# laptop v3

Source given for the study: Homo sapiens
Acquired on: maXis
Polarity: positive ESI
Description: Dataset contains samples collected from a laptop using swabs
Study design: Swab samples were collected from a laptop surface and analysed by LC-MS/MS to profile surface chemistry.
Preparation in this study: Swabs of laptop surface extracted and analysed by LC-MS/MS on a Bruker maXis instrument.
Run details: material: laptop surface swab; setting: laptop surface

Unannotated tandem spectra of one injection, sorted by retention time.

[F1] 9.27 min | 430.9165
90.9797	18
117.0830	11
120.1038	12
129.9905	17
148.9232	12
158.9638	54
190.7856	13
200.9398	14
219.9449	12
226.9510	100
227.9554	17
305.9654	10
311.2981	10
311.3454	11
339.8940	11
349.1941	12
386.2907	11
429.3249	36

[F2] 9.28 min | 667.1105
107.0505	20
158.9635	19
226.9514	100
239.2085	19
284.2661	17
294.9351	22
295.9479	19
311.2948	26
359.2135	26
361.2368	22
362.9252	33
413.2853	29
430.9116	22
647.1196	20
663.9758	20
664.1368	21
664.4648	27
665.4814	46

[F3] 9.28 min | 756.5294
158.9574	3
226.9506	5
265.9614	3
351.0318	3
411.3690	2
578.5018	2
697.2124	2
705.8289	2
714.3762	2
727.4914	3
732.0605	2
737.4993	2
753.5280	3
753.5755	2
754.0482	3
754.5803	3
755.0267	3
756.5291	100

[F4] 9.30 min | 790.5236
158.9673	36
226.9523	43
319.1901	16
362.9243	25
392.0762	16
430.9171	29
483.8475	16
497.3734	17
498.9090	23
722.5696	17
756.0054	16
756.5259	100
757.0303	77
757.5372	60
759.0228	25
786.5898	34
787.5632	36
788.5803	41

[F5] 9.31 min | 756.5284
158.9658	3
215.0639	1
226.9491	4
265.9633	3
294.9380	1
348.9854	1
353.9173	1
362.9356	2
507.4044	2
714.9266	1
743.4816	1
748.9407	1
753.4472	1
753.5724	2
754.3052	1
754.5510	2
754.5854	2
756.5276	100

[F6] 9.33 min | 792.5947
107.0994	10
226.9470	12
265.9642	14
348.9930	11
362.9242	16
401.9286	11
487.2928	11
509.3551	11
612.5504	13
642.3974	11
748.0081	11
755.1633	12
756.5277	64
757.0271	72
757.5248	33
758.0376	21
790.5627	17
792.5889	100

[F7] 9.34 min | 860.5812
135.8772	12
158.9678	25
185.1362	21
226.9471	21
351.0355	16
401.9266	20
415.2691	16
547.4342	14
725.5040	12
733.5443	12
792.5933	100
793.5995	35
794.5996	13
814.5640	12
831.1484	12
857.5307	12
857.6622	54
858.6668	52

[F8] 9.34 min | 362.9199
90.9733	100
95.8538	56
96.1034	69
155.0732	60
158.9664	80
165.0956	51
185.0794	49
226.9540	74
233.1263	52
243.0967	94
268.1563	58
273.1353	42
305.1819	42
321.1426	57
350.9796	54
358.8690	42
361.2210	67
361.3104	46

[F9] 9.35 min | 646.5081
129.9882	14
197.9723	18
226.9560	24
265.9597	23
304.9691	18
337.0996	21
361.2302	100
362.2338	19
365.1304	27
516.8367	14
620.7694	17
643.4546	15
643.4676	24
643.9338	18
643.9686	19
644.4539	33
644.9637	29
646.4997	34

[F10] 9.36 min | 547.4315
69.0915	12
109.1029	13
124.9700	10
129.9877	9
182.0781	10
191.0267	9
211.0529	10
263.1598	100
264.1633	15
264.1852	12
299.3459	10
340.7180	11
407.3208	10
433.4229	9
492.2325	10
544.3903	11
545.3243	12
547.4311	20

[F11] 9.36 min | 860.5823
158.9659	17
226.9500	29
269.1734	11
333.2423	13
403.2455	12
410.8964	11
429.2271	11
547.2996	11
605.9138	11
616.4521	11
689.9682	14
718.4836	16
791.5225	11
792.5944	100
793.5989	39
794.6083	26
857.6585	51
858.6627	27

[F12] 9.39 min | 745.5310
173.1506	33
226.9485	38
265.9587	23
266.9820	24
320.8643	19
337.1052	48
347.2774	18
362.9292	34
401.9346	27
469.9313	19
561.3441	20
568.8553	22
625.9175	17
678.5973	21
710.5311	18
741.5261	29
743.5375	100
745.5399	27

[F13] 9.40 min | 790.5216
226.9520	22
265.9589	7
294.9413	7
380.8414	6
422.8985	6
447.9289	6
488.8332	7
566.8996	7
709.2506	6
756.5272	100
757.0307	73
757.5303	40
758.0305	13
766.4086	8
787.5669	11
788.0748	7
788.5869	12
790.5193	8

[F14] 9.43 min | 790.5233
158.9673	7
226.9522	15
243.9395	7
345.2443	7
362.9299	12
383.2004	5
469.9259	7
521.8949	5
634.8807	6
756.5254	100
757.0340	59
757.1670	5
757.5350	35
757.6008	6
758.0350	20
758.5380	13
779.6606	6
788.5813	10

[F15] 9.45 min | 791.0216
255.0578	9
265.9631	9
362.9274	9
430.9113	17
506.9274	11
673.9077	10
700.1655	8
756.4108	10
756.5289	100
757.0258	71
757.1528	11
757.5357	33
758.0297	23
758.5272	11
775.4575	9
787.5695	15
788.4191	9
788.5826	24

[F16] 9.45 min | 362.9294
90.9767	38
115.0837	25
119.0770	24
130.0717	35
140.9161	28
148.1157	24
158.9628	100
167.0716	26
219.0986	29
222.0075	25
222.1616	31
226.9529	83
243.0995	65
277.9880	29
316.3468	26
329.2218	27
361.1825	26
361.2304	27

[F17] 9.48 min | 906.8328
158.9607	27
226.9522	100
265.9640	32
294.9377	27
362.9264	77
430.9160	56
498.8901	35
566.8859	17
567.8858	16
634.8716	33
702.8704	21
770.8536	17
838.8085	16
872.6418	22
873.0995	31
873.5969	22
903.6559	17
905.1572	16

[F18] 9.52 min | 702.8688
87.0581	5
158.9655	23
226.9527	100
227.9556	7
228.9609	11
294.9393	12
361.2336	5
362.9284	30
365.1377	10
430.9137	22
431.9247	9
467.3192	5
498.9083	6
647.4417	5
667.8389	5
672.4926	5
675.4454	5
700.5349	6

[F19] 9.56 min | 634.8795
77.8996	8
120.0773	7
158.9028	7
158.9639	79
162.9363	7
188.1056	8
196.9704	7
226.9521	100
227.9541	10
230.9307	7
291.8766	8
295.9573	8
321.1467	8
362.9235	12
363.1086	7
368.9865	7
575.3774	9
598.9286	11

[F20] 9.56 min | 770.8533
145.9216	6
158.9643	43
171.1053	6
193.1711	7
226.9514	100
227.9553	6
228.9526	8
262.2497	9
294.9413	13
295.0207	6
362.9231	31
430.9093	8
513.3068	6
514.3655	6
700.2235	7
720.0095	6
767.8293	6
768.5284	7

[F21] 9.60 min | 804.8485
158.9611	15
226.9539	100
227.9541	7
294.9384	14
322.1783	8
362.9264	48
401.0738	7
430.9159	23
469.9052	7
498.8968	32
499.9030	9
537.9155	8
566.8864	26
605.8971	8
634.8814	11
636.8912	10
735.3114	8
801.5719	7

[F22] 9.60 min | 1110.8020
90.9788	8
158.9646	39
226.9522	100
294.9410	13
362.9265	36
430.9130	41
431.9172	13
432.9322	7
498.8987	20
566.8915	30
567.9108	7
634.8771	21
702.8607	12
770.8472	7
838.8378	8
838.8538	11
906.8052	7
911.5239	7

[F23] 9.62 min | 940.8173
158.9626	23
198.8719	6
226.9501	100
265.9617	15
362.9241	54
363.9197	9
401.9427	7
430.9119	44
498.8947	9
566.8849	13
634.8723	9
635.8781	9
702.8599	30
703.8733	8
741.8784	8
770.8396	14
838.8350	13
906.8060	11

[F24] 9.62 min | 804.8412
158.9629	45
226.9501	100
294.9407	10
296.9489	6
362.9245	48
430.9114	62
463.2057	7
469.9093	9
498.8972	17
566.8866	14
634.8727	24
702.8586	17
702.9383	6
703.8519	8
703.8959	6
724.4580	6
770.8433	11
802.0703	10

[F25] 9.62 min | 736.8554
142.0414	3
158.9646	17
160.9744	3
226.9507	100
227.9537	5
228.9529	3
265.9533	6
280.1627	3
294.9382	12
310.9924	3
362.9273	36
430.9126	35
431.9194	4
432.9223	3
498.9017	9
566.8835	10
634.8740	12
702.8610	9

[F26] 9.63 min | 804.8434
139.1158	5
158.9640	32
159.9664	8
226.9520	100
265.9595	6
294.9399	11
295.9327	6
362.9258	52
430.9124	43
431.9098	5
432.9105	5
437.1716	7
498.8988	21
566.8864	27
634.8822	16
702.8608	19
770.8460	12
771.8500	7

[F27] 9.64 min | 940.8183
158.9646	21
226.9511	100
227.9517	9
251.0779	7
294.9382	9
362.9253	42
363.9314	10
364.9251	8
430.9115	65
431.9132	7
498.8946	20
566.8885	42
634.8694	22
702.8613	23
702.9371	8
770.8441	14
838.8649	11
906.8168	8

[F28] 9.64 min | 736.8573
158.9631	19
226.9505	100
227.9766	7
265.9637	7
294.9322	12
362.9261	47
363.9253	8
364.9211	5
395.2549	5
425.8850	6
430.9129	44
431.9035	8
498.8963	17
499.9074	6
566.8838	15
605.2117	5
633.8375	5
634.8728	16

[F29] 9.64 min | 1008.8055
158.9617	32
226.9519	100
227.9520	22
294.9367	19
349.2232	9
362.9243	43
430.9134	52
498.9050	21
566.8755	24
634.8761	11
647.4874	9
736.8719	12
770.8463	29
806.8489	10
838.8539	30
906.8378	28
969.5016	9
974.7817	9

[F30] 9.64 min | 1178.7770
158.9625	17
226.9502	100
362.9248	12
430.9146	49
498.8948	20
566.8787	32
634.8591	39
635.8802	13
702.8647	18
716.8952	10
770.8528	34
838.8369	28
906.8173	14
907.8232	21
974.8063	14
1042.8020	19
1077.3096	12
1112.7845	10

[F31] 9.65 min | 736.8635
50.0749	7
158.9638	14
226.9528	100
227.9507	6
228.9611	8
265.9641	7
294.9432	8
331.1674	6
362.9299	53
425.8928	8
430.9160	31
498.9005	14
499.9000	6
566.8826	11
634.8798	17
635.8683	10
702.8704	14
734.5584	7

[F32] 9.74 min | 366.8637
117.1256	9
171.9777	11
191.1045	12
205.8793	15
217.1572	9
221.1164	10
231.0604	9
237.8410	14
243.0913	12
259.9113	10
299.1952	10
300.9278	10
304.8419	10
313.8546	12
315.8658	9
340.3474	10
365.1375	100
365.2009	10
